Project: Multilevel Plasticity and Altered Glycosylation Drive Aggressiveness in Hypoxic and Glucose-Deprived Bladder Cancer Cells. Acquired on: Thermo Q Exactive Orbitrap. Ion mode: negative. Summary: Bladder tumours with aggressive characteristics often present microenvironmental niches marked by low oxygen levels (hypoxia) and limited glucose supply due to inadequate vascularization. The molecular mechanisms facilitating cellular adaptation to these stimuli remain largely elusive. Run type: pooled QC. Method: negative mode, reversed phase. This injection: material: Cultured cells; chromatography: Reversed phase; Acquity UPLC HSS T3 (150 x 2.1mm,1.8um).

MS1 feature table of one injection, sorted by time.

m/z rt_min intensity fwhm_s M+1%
180.9234 15.54 4.8e5 7 -
219.1758 15.54 4.4e5 10 -
206.9219 15.54 4.2e5 6 -
470.8410 15.54 4.1e5 6 -
501.8594 15.54 4.0e5 5 -
278.8211 15.54 3.8e5 5 -
222.8996 15.54 3.3e5 6 -
390.8762 15.54 3.0e5 5 -
180.8401 15.54 2.9e5 10 -
182.9213 15.54 2.9e5 7 -
195.8881 15.54 2.8e5 5 -
155.0263 15.54 2.5e5 11 -
371.9007 15.54 2.4e5 5 -
115.0756 15.54 2.4e5 10 -
221.8008 15.54 2.2e5 13 -
458.8649 15.54 2.1e5 5 -
181.8995 15.54 2.1e5 18 -
542.8496 15.54 1.9e5 6 -
496.8560 15.54 1.6e5 6 -
225.7963 15.54 1.5e5 14 -
241.9459 15.54 1.5e5 6 -
152.0348 15.54 1.5e5 21 -
162.9322 15.54 1.3e5 7 -
206.9507 15.56 6.9e5 6 -
465.8213 15.56 6.5e5 7 -
490.8389 15.56 6.4e5 7 -
110.9422 15.56 6.3e5 5 -
360.8803 15.56 6.2e5 7 -
100.9029 15.56 5.7e5 7 -
144.9035 15.56 5.6e5 5 -
102.9012 15.56 5.3e5 6 -
156.9292 15.56 5.2e5 5 -
208.9484 15.56 4.7e5 6 -
157.1229 15.56 4.3e5 14 -
200.9196 15.56 4.2e5 5 -
558.8270 15.56 4.0e5 6 -
375.8556 15.56 3.9e5 7 -
428.8676 15.56 3.9e5 7 -
601.7972 15.56 3.8e5 5 -
188.8938 15.56 3.2e5 5 -
602.7945 15.56 3.2e5 7 -
266.9110 15.56 3.0e5 5 -
328.8821 15.56 3.0e5 5 -
202.9184 15.56 2.6e5 5 -
309.8676 15.56 2.6e5 9 -
539.8265 15.56 2.4e5 6 -
669.7852 15.56 2.3e5 5 -
114.9378 15.56 2.2e5 5 -
194.9243 15.56 2.1e5 6 -
670.7824 15.56 2.0e5 6 -
574.7998 15.56 1.9e5 6 -
144.8941 15.56 1.9e5 6 -
392.8972 15.56 1.8e5 6 -
227.2021 15.56 1.6e5 12 -
330.8787 15.56 1.5e5 5 -
217.0986 15.56 9.4e4 9 -
110.9835 15.58 5.6e5 5 -
292.8924 15.58 5.5e5 9 -
316.8591 15.58 4.6e5 6 -
255.2337 15.58 4.5e5 185 -
108.9347 15.58 4.4e5 6 -
158.9282 15.58 3.5e5 5 -
264.8738 15.58 3.3e5 9 -
178.8435 15.58 3.3e5 11 -
344.9024 15.58 2.8e5 10 -
137.0350 15.58 2.3e5 5 -
100.9525 15.58 2.3e5 6 -
460.8396 15.58 2.2e5 5 -
376.8868 15.58 2.0e5 10 -
175.0190 15.58 1.8e5 11 -
476.7777 15.58 1.8e5 6 -
324.9093 15.58 1.7e5 6 -
110.9330 15.58 1.6e5 5 -
608.8119 15.58 1.4e5 6 -
135.0444 15.58 1.3e5 6 -
262.8593 15.60 5.9e5 14 -
204.9568 15.60 4.0e5 5 -
191.9285 15.60 3.8e5 9 -
540.8231 15.60 3.6e5 7 -
460.8055 15.60 3.3e5 9 -
256.9215 15.60 2.9e5 9 -
438.8574 15.60 2.4e5 8 -
444.8413 15.60 1.9e5 5 -
218.9826 15.60 1.7e5 15 -
464.7775 15.60 1.6e5 9 -
176.8578 15.60 1.1e5 10 -
466.8180 15.62 6.8e5 16 -
254.9423 15.62 6.5e5 5 -
250.8590 15.62 6.3e5 14 -
202.9611 15.62 5.9e5 9 -
203.9369 15.62 5.6e5 14 -
184.9503 15.62 4.1e5 9 -
180.9599 15.62 3.5e5 6 -
182.9775 15.62 3.4e5 8 -
370.8700 15.62 3.3e5 23 -
386.8430 15.62 3.2e5 19 -
340.8369 15.62 2.6e5 19 -
376.8525 15.62 2.5e5 11 -
226.9463 15.62 2.3e5 8 -
222.8636 15.62 2.2e5 10 -
